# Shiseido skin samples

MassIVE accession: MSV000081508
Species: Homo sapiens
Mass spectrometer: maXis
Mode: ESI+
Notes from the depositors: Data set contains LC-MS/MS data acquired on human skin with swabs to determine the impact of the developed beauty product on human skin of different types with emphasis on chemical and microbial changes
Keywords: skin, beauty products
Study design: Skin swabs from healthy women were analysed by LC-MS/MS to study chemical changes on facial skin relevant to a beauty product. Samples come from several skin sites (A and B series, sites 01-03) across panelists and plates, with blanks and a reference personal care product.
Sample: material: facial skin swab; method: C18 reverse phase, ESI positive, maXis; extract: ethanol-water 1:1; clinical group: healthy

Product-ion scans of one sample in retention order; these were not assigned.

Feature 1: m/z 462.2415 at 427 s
strong (>30%): 444.244 445.247
medium (5-30%): 460.300 446.241 414.978 325.324 327.271 194.116 267.172 415.358 445.494 190.998 267.022 332.235 357.177 280.065 295.190
weak (<5%): 125.095 405.247 446.279 444.134 327.120 334.087 264.022 350.230 369.282 454.379 300.061 147.109 325.235 443.375

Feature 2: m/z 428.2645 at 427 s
strong (>30%): 162.019
medium (5-30%): 324.323 164.010 163.024
weak (<5%): 162.103 325.319 357.316 425.354 250.221 409.335 270.128 391.787 281.245 245.143 217.111 408.320 201.162 163.902

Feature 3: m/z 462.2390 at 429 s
strong (>30%): 444.245 460.300
medium (5-30%): 445.253 446.242 324.323 453.746
weak (<5%): 294.124 444.329 331.217 293.217 310.071 193.042 175.143 340.109 445.185 181.158 353.243 316.029 285.098 292.062 302.063 264.018 428.257 406.302 332.219 297.206 345.258 367.231 150.188

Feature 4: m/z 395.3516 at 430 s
strong (>30%): 143.103 95.076 171.111 176.163 79.051 185.120 393.302 145.099 236.204 160.139 236.241 351.346 393.233 159.113 281.090 263.111 215.166 379.315 388.082
medium (5-30%): 277.095 156.051 321.724

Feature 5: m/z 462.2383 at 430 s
strong (>30%): 444.245 445.250
medium (5-30%): 460.301 446.252 343.265 416.364 446.340 443.369
weak (<5%): 453.752 334.239 324.334 441.244 372.275 107.077 452.210 386.354 454.712 457.140 425.346 321.211 406.292 444.402 280.018 460.364 232.176 309.273 444.498

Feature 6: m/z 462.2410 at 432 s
strong (>30%): 444.244
medium (5-30%): 445.241 425.340 99.046 446.238 217.222 444.315 279.140
weak (<5%): 280.291 460.217 193.122 376.256 273.271 324.324 444.372 203.110 455.780 237.169 307.236 381.363 456.043 261.079 426.217 443.405 382.358 302.066 406.295 247.973 331.302 145.100 405.210 444.544 346.075 379.334 430.259 443.364

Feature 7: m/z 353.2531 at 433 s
strong (>30%): 130.998 131.087 175.141 311.202 79.023 313.285 278.861 331.308 296.271 351.371 263.078
medium (5-30%): 321.107 331.337 121.059 351.215

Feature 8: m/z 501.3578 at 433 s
strong (>30%): 499.375
medium (5-30%): 444.239 462.263 277.207 95.087 463.259 478.224 310.024 461.222 181.128 213.967 391.140 252.975 283.270 287.030 197.060 296.049 498.162 175.101 309.220 481.244 393.317 97.061 498.426 499.260 130.036 441.336 298.040 479.220 125.091 277.129 363.134 305.159 480.230 187.152 250.011

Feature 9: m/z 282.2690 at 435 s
strong (>30%): 111.079 114.092 125.132 143.140 232.029 158.991 185.153
medium (5-30%): 265.253 267.963

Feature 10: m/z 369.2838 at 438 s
strong (>30%): 367.278 109.099 321.248 324.342 313.119 316.076 349.217 360.022
medium (5-30%): 310.010 366.318 301.091 305.203 345.875

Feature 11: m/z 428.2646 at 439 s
strong (>30%): 162.019
medium (5-30%): 226.133 324.324 164.019 337.271 225.162 163.025 142.025 180.042 347.253
weak (<5%): 397.407 181.120 121.995 215.052 282.757

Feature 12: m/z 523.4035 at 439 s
strong (>30%): 133.087 521.368 327.200 183.135 125.130 97.064 498.237 283.180 421.348 521.327 285.276 193.153 284.172 435.770 145.102 127.143 140.044 177.114 221.116 227.057 491.359 479.435 222.143 463.226
medium (5-30%): 483.516 362.084 479.398 479.343 521.521 213.975 435.240 101.060 475.300 327.276 335.144 444.245

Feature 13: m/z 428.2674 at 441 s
strong (>30%): 162.021
medium (5-30%): 314.221 325.329 409.334 164.012 176.995 324.317 161.131 411.348 425.347 413.329
weak (<5%): 167.047 426.383

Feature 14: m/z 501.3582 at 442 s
strong (>30%): 499.373 364.193 498.274
medium (5-30%): 240.230 481.255 481.346 462.212 498.229 325.898 480.220 499.286 454.793 399.767 247.088 323.257 231.230 462.249 84.054 231.995 463.249 498.372 465.211 237.143 498.310 498.943 162.918 304.891 307.302 480.354 489.008 421.238 390.839

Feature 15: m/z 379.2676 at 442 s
strong (>30%): 189.037 202.149 209.164 363.247 203.138 87.063 164.984 149.096 361.300 377.320 371.107 329.195
medium (5-30%): 267.981 336.131 333.184

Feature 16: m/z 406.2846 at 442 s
strong (>30%): 140.037 391.342
medium (5-30%): 141.036 195.120
weak (<5%): 133.084 142.049 329.938 177.110 133.062 195.143 227.142 336.674 99.118 267.264 172.144 184.890 335.244 140.148 360.311 392.339 334.854 402.309

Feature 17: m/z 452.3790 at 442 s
strong (>30%): 450.260 435.369
medium (5-30%): 436.364 89.058 133.082 107.071 287.236 352.298 309.278 416.218 177.110 241.263 437.372 368.694 137.130 286.299 319.216 414.222 417.408 249.258 446.730 377.223 201.044
weak (<5%): 357.221 113.129 439.277 165.029 430.843

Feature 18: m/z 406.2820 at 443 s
strong (>30%): 140.036
medium (5-30%): 391.342 107.084 90.063 391.399 248.194 229.092 153.048 363.270
weak (<5%): 141.045 289.061 141.025 187.142 261.096 347.316 398.226 308.836 167.808

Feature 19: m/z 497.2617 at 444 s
strong (>30%): 495.344 441.211 123.117 407.315 455.368 495.430 147.083 279.092 401.729 135.114 407.345 253.056 463.265 195.158 343.114
medium (5-30%): 82.943 459.241 213.042 332.894 389.309 494.290 326.873 441.333 203.029 316.270 482.363 478.758 321.159 424.224 495.741 355.260 245.062 495.554 265.147 286.848 435.969

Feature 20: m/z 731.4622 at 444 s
strong (>30%): 729.481 588.297 553.316 229.084 327.253 132.985 89.058 388.234 729.129 152.060 637.032 728.498 615.367 729.795 368.241 249.171 450.259 299.141 326.264 347.211 712.444 378.306 535.283 601.342 634.795 311.296 433.259 452.257 99.074 574.333 207.063 368.265 417.221 195.154 283.176 405.254

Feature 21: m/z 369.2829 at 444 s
strong (>30%): 367.276 346.689
medium (5-30%): 165.169 113.072 230.961 358.849 275.061 95.041 151.115 241.182 265.096 273.114 293.283 367.416 339.886 284.159

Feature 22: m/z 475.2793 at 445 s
strong (>30%): 251.046 363.174 419.236 307.108
medium (5-30%): 364.166 420.227 133.083 189.165 309.375 310.281 308.111 149.093 348.138 334.873 359.200 433.330 402.090 237.131 455.304 345.905 473.193 268.049 219.135 363.127 307.304 459.393 304.198 473.333 252.046 455.271
weak (<5%): 268.202 299.250 346.281 424.208 413.724

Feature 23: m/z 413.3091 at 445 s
strong (>30%): 97.102 309.361 306.914 151.109 199.027 411.380 270.090 383.247 225.122 355.807 391.104
medium (5-30%): 197.114 349.114 411.305

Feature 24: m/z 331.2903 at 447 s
strong (>30%): 149.062 147.082 149.101 295.911 311.309 312.297 257.103 313.254 313.300 329.327 311.275

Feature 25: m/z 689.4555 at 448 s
strong (>30%): 687.461
medium (5-30%): 283.176 219.098 466.494 616.876 463.307 349.176 486.227 121.100 292.081 265.164 476.963 647.129 257.146 157.120 261.232 687.847 249.079 515.008 604.685 175.133 565.326 515.338 279.194 314.220 671.398 580.288 405.237 574.795 315.289 299.158 313.264 596.311 621.465 626.743 405.294

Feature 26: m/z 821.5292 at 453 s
strong (>30%): 819.550
medium (5-30%): 538.285 312.294 519.300 634.027 812.493 455.434 818.568 227.126 309.184 111.079 733.485 309.278 803.826 805.601 695.905 539.254 493.265 718.682 719.452 536.351 436.331 537.305 409.153 819.713 493.328 549.343 613.369 801.771 307.149 687.397 761.502 315.055 763.798 801.516 704.341

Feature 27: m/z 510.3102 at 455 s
strong (>30%): 139.108 311.308 449.325 158.960 215.169 423.322 507.335 497.277 347.228 263.076 197.114 207.120 493.208 495.276 439.332 227.138 284.081 312.282 211.128 249.257 355.255 501.305 311.334 450.264 471.354 482.283 494.373 453.323 431.137 409.272 363.263
medium (5-30%): 472.713 311.917

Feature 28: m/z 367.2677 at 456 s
strong (>30%): 365.133 347.207 313.222 238.153 335.207 95.049 322.828 236.147 217.073 181.008 352.114
medium (5-30%): 283.109 324.322

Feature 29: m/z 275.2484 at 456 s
strong (>30%): 257.247
medium (5-30%): 258.247 89.059 153.134 251.045 188.114 103.078 110.056 154.128 219.189 239.235

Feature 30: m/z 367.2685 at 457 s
strong (>30%): 332.218 365.138 290.175 331.216 117.090 340.864 107.042 218.032 365.195 302.226 365.281
medium (5-30%): 331.172 324.313 258.111 345.068

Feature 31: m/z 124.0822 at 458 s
strong (>30%): 124.084
medium (5-30%): 107.059

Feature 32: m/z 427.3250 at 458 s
strong (>30%): 162.015 393.352 425.389 336.326 383.179
medium (5-30%): 331.216 253.188 118.095 382.350 115.070 425.712

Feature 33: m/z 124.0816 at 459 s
strong (>30%): 124.084
medium (5-30%): 108.077

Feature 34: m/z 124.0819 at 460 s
strong (>30%): 107.085

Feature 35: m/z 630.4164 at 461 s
strong (>30%): 117.091 175.131 563.381 447.312 491.333 270.711
medium (5-30%): 81.071 115.072 89.058 273.160 443.346 139.088 188.108 371.233 198.223 499.751 118.101 439.363 503.314 206.993 195.097 619.388 251.181 276.135 307.154 554.622 581.664 614.362 627.454 597.430 451.230 589.186 321.261 505.320

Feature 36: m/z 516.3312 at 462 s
strong (>30%): 513.353 516.337 514.357 443.312 395.732 481.256 498.593 427.336 171.057 259.169 514.217 514.265 371.233 421.347
medium (5-30%): 351.249 213.116 293.210 150.028 233.167 397.245 471.380 341.168 223.019 422.257 463.008 438.305 446.843 499.407 511.158

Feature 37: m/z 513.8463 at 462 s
strong (>30%): 510.827 339.218 505.373 91.050 255.159 278.186 298.165 139.083 208.884 279.138 82.943 242.926 191.106 193.139 100.085 479.163 99.079 225.039 392.179 283.172 512.335 415.740 311.288 351.304 442.308 340.929 507.081 398.236 485.332
medium (5-30%): 495.409

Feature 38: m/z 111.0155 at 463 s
strong (>30%): 109.515 99.509 98.511
medium (5-30%): 108.509

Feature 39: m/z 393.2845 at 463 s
strong (>30%): 273.159 377.261 235.145 151.039
medium (5-30%): 107.003

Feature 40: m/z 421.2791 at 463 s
strong (>30%): 256.142 81.071 97.099 341.188 356.197 419.273 205.018 337.190 203.072 405.328 269.864 341.219
medium (5-30%): 277.718 306.929
